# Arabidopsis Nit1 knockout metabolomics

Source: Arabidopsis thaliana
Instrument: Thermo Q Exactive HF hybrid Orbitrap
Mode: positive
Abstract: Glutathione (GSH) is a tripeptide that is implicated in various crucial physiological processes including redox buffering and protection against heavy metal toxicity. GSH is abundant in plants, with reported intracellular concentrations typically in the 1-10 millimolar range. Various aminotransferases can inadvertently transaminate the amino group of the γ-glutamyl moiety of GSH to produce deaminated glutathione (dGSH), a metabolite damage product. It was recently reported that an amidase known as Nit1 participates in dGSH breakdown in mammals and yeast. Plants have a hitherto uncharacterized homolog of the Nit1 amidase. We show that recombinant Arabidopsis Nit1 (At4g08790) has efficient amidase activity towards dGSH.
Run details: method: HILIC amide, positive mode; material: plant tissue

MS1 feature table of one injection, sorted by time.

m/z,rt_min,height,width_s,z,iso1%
119.0857,3.43,1.9e6,7,-,-
113.0598,3.43,1.6e6,11,-,-
92.0370,3.43,1.4e6,2,-,-
165.1276,3.43,1.4e6,7,1,7
107.0857,3.43,9.9e5,9,-,-
95.0856,3.44,6.5e6,5,1,8
192.0769,3.44,6.3e6,3,1,11
445.2548,3.44,3.6e6,12,1,24
139.0503,3.44,2.4e6,7,-,-
432.2595,3.44,1.9e6,9,-,-
127.0979,3.44,1.7e6,2,-,-
123.1169,3.44,1.5e6,7,-,-
147.1169,3.44,1.4e6,7,-,-
121.1013,3.44,9.7e5,4,-,-
282.1556,3.45,3.2e6,5,1,11
118.0652,3.45,2.7e6,13,-,-
81.0336,3.45,1.0e6,3,-,-
232.0277,3.46,1.4e6,6,-,-
162.0762,3.46,1.1e6,7,-,-
127.0867,3.46,9.8e5,3,-,-
88.0758,3.47,2.6e6,3,-,-
130.0500,3.49,3.4e6,11,-,-
353.1922,3.49,2.9e6,7,-,-
120.0445,3.49,2.4e6,8,-,-
174.1127,3.49,2.0e6,7,-,-
163.0425,3.49,1.2e6,5,-,-
381.1144,3.50,2.4e6,8,1,17
118.0652,3.51,3.8e6,3,-,-
538.2290,3.51,1.8e6,7,1,28
268.1393,3.52,4.4e6,12,-,-
209.1174,3.52,3.2e6,8,-,-
241.1435,3.52,2.1e6,10,-,-
598.2501,3.52,2.0e6,8,1,36
176.0378,3.52,2.0e6,29,-,-
346.0774,3.52,2.0e6,9,-,-
111.0554,3.52,1.6e6,19,-,-
192.0656,3.52,1.5e6,6,1,10
296.1343,3.52,1.1e6,18,1,12
94.0653,3.52,9.6e5,9,-,-
223.1332,3.52,9.6e5,10,-,-
209.1399,3.54,1.6e6,3,1,8
118.0652,3.56,5.4e6,9,1,9
144.0445,3.56,3.0e6,6,-,-
340.0524,3.56,2.5e6,8,1,12
220.0819,3.56,2.0e6,9,-,-
362.0640,3.56,2.0e6,7,1,20
324.1081,3.56,1.5e6,7,-,-
92.0370,3.56,1.2e6,3,-,-
341.1348,3.57,9.8e5,7,-,-
104.1071,3.58,5.1e6,4,-,-
139.9148,3.59,3.6e6,9,-,-
343.1180,3.59,1.8e6,11,-,-
205.0498,3.60,5.0e6,7,1,11
240.0868,3.60,1.7e6,6,1,9
193.0861,3.60,1.0e6,11,-,-
156.1133,3.64,5.6e6,10,-,-
160.0475,3.65,1.2e6,8,-,-
325.8441,3.65,9.7e5,13,-,-
139.9148,3.67,5.2e6,5,-,-
240.8664,3.67,2.5e6,7,-,-
427.1733,3.67,2.1e6,5,1,17
373.1285,3.67,1.8e6,11,-,-
341.8182,3.67,1.3e6,7,-,-
393.0587,3.67,1.1e6,5,1,21
147.0652,3.69,1.3e6,14,-,-
156.1133,3.70,8.6e6,4,1,8
254.1025,3.70,4.4e6,2,-,-
130.0500,3.70,4.1e6,7,1,8
146.0635,3.70,3.6e6,29,-,-
160.0605,3.70,3.3e6,3,1,7
289.0557,3.70,2.2e6,18,1,14
174.0763,3.70,2.2e6,5,1,9
134.0812,3.70,2.1e6,2,-,-
200.0919,3.70,1.7e6,8,-,-
333.1182,3.70,1.5e6,2,-,-
97.0285,3.70,1.4e6,3,-,-
116.0707,3.70,1.3e6,6,-,-
136.0619,3.70,1.2e6,11,-,-
127.0391,3.70,1.2e6,10,-,-
151.1118,3.70,1.1e6,2,-,-
258.0612,3.70,1.1e6,1,-,-
139.0391,3.70,1.1e6,2,-,-
192.0505,3.70,1.0e6,17,-,-
326.1271,3.71,8.6e6,1,-,-
328.1427,3.71,8.4e6,2,-,-
378.1763,3.71,8.2e6,8,1,18
229.1437,3.71,7.9e6,1,-,-
406.2441,3.71,7.9e6,3,1,20
571.4725,3.71,5.6e6,1,-,-
760.5128,3.71,4.8e6,1,1,42
240.0868,3.71,4.8e6,2,-,-
212.1032,3.71,4.8e6,5,1,10
221.0593,3.71,4.5e6,1,-,-
227.1643,3.71,4.0e6,5,1,14
369.1184,3.71,3.8e6,10,1,21
130.0652,3.71,3.5e6,2,1,12
762.5278,3.71,3.2e6,1,1,40
228.0868,3.71,2.9e6,3,1,10
160.0758,3.71,2.4e6,2,-,-
151.0755,3.71,2.3e6,2,1,9
282.0611,3.71,2.3e6,2,1,13
114.0551,3.71,2.2e6,2,-,-
191.1432,3.71,2.1e6,5,1,14
227.1279,3.71,2.1e6,2,-,-
310.1499,3.71,2.1e6,3,1,20
135.1169,3.71,2.1e6,2,-,-
98.0602,3.71,2.0e6,2,-,-
549.4884,3.71,2.0e6,1,-,-
264.1267,3.71,2.0e6,1,-,-
575.5041,3.71,1.8e6,1,-,-
199.0967,3.71,1.8e6,15,-,-
109.1013,3.71,1.7e6,2,-,-
404.1922,3.71,1.4e6,7,1,16
109.0649,3.71,1.4e6,2,-,-
133.1012,3.71,1.2e6,2,-,-
389.2178,3.71,1.1e6,2,-,-
195.0766,3.71,1.1e6,4,-,-
181.0860,3.71,9.7e5,3,-,-
194.0483,3.71,9.6e5,1,-,-
154.0500,3.73,2.0e6,15,1,9
558.1910,3.73,1.2e6,3,1,26
176.0919,3.74,1.5e6,7,1,9
130.1592,3.74,1.5e6,6,-,-
252.1094,3.78,7.1e6,8,1,9
406.2077,3.78,3.4e6,29,1,18
233.0593,3.78,1.4e6,13,-,-
399.1057,3.78,1.2e6,9,1,15
92.0370,3.78,1.1e6,3,-,-
88.0758,3.81,3.2e6,54,-,-
85.0649,3.81,9.6e5,4,-,-
124.0395,3.82,1.8e6,2,-,-
282.0975,3.84,2.5e6,13,1,15
163.1330,3.85,2.4e6,131,-,-
230.1026,3.85,1.2e6,6,1,16
92.0370,3.86,1.0e6,4,-,-
104.1071,3.88,2.2e6,10,-,-
353.1922,3.89,3.4e6,9,1,18
282.1550,3.89,3.2e6,12,1,12
174.1127,3.89,1.8e6,11,1,10
130.1592,3.89,1.7e6,9,-,-
85.0649,3.89,1.6e6,9,-,-
374.1215,3.89,1.1e6,8,1,23
124.0395,3.90,6.7e6,6,1,6
118.0653,3.90,1.8e6,3,-,-
104.1071,3.93,2.4e6,3,-,-
303.0843,3.94,9.5e5,9,-,-
197.1731,3.96,2.3e6,113,-,-
146.0635,3.97,3.0e6,8,-,-
425.1576,3.97,2.9e6,14,1,20
104.1071,3.97,2.8e6,3,-,-
409.1837,3.97,2.2e6,14,1,20
143.0817,3.98,1.1e6,31,-,-
113.0598,4.00,9.6e5,15,-,-
162.0551,4.06,5.8e6,10,1,10
148.0605,4.06,2.8e6,8,1,7
381.0949,4.06,2.2e6,22,1,17
130.1591,4.06,1.6e6,5,-,-
323.1638,4.06,1.4e6,13,1,18
362.0640,4.06,1.3e6,9,-,-
365.1211,4.06,1.0e6,22,-,-
170.1177,4.09,5.0e6,25,-,-
104.1071,4.09,4.1e6,7,-,-
163.1329,4.09,2.4e6,7,-,-
427.1371,4.13,1.9e6,15,1,20
411.1630,4.14,1.1e6,14,1,20
146.0635,4.15,2.7e6,4,-,-
401.1213,4.16,2.0e6,14,1,18
170.1177,4.16,7.6e6,19,1,9
314.1812,4.16,6.7e6,8,1,12
188.1283,4.16,4.0e6,34,1,7
163.1329,4.16,2.3e6,5,-,-
130.1591,4.16,2.3e6,7,-,-
225.0870,4.16,1.2e6,4,1,11
135.1016,4.16,1.2e6,8,-,-
142.1228,4.16,1.0e6,26,1,10
104.1071,4.17,4.8e6,6,-,-
270.1186,4.19,9.8e5,10,1,9
189.1275,4.21,1.8e6,9,1,15
385.1473,4.21,1.5e6,13,1,19
327.0116,4.21,9.6e5,15,1,14
306.1186,4.24,1.8e6,12,-,-
280.1394,4.26,9.7e5,10,-,-
380.1919,4.27,4.1e6,13,-,-
146.0635,4.29,2.6e6,15,-,-
130.1592,4.29,2.2e6,6,-,-
236.1130,4.29,1.1e6,6,1,12
127.0391,4.30,3.9e6,10,1,7
207.1382,4.30,2.8e6,9,1,14
151.0755,4.30,1.2e6,7,-,-
316.0667,4.30,1.2e6,12,1,11
92.0370,4.30,1.1e6,2,-,-
543.3145,4.30,9.8e5,9,1,36
144.9823,4.31,5.5e6,60,-,-
163.0755,4.31,4.4e6,8,-,-
379.0962,4.31,4.3e6,5,1,18
503.3219,4.31,2.4e6,6,1,30
131.0493,4.31,2.3e6,8,-,-
225.1123,4.31,1.5e6,5,1,12
243.1229,4.31,1.5e6,4,1,13
782.5696,4.31,1.5e6,4,1,47
